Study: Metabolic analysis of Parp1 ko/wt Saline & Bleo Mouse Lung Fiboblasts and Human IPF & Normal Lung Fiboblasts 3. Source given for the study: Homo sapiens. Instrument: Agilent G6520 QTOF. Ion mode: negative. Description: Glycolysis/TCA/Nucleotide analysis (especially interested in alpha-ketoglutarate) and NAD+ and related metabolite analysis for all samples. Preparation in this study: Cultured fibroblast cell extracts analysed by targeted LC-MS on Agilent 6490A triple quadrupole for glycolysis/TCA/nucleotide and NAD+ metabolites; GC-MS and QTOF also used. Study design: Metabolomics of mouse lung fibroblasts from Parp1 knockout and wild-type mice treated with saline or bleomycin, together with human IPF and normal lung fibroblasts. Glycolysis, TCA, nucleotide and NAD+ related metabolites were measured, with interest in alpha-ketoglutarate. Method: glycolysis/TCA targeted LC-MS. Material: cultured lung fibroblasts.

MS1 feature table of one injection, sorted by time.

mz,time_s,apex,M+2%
171.134,969,9.3e2,-
250.979,970,6.7e2,-
176.045,971,9.2e2,-
489.278,971,8.0e2,-
345.085,971,7.0e2,-
136.936,972,1.0e3,-
171.101,972,8.6e2,-
984.007,973,1.2e3,-
959.514,973,8.6e2,-
194.905,973,7.8e2,-
233.922,973,7.0e2,-
1007.991,973,5.9e2,-
143.106,974,1.1e3,-
379.215,974,7.5e2,-
982.392,974,6.6e2,-
174.989,974,6.3e2,-
487.283,975,1.1e3,-
431.227,976,7.7e2,-
174.953,976,6.0e2,-
192.957,977,8.3e2,-
136.891,977,7.6e2,-
242.080,978,7.3e2,-
254.078,980,1.4e3,-
343.211,981,7.8e2,-
228.097,982,1.4e3,-
497.164,982,8.5e2,-
417.214,982,6.8e2,-
657.122,983,1.5e3,-
248.078,983,1.4e3,-
260.087,983,1.1e3,-
305.027,983,8.7e2,-
155.081,983,7.2e2,-
208.070,983,6.5e2,-
235.177,983,6.2e2,-
709.936,983,6.0e2,-
673.095,984,1.5e3,27
177.035,984,1.2e3,-
983.994,984,1.0e3,-
285.100,984,9.4e2,-
307.236,984,7.5e2,-
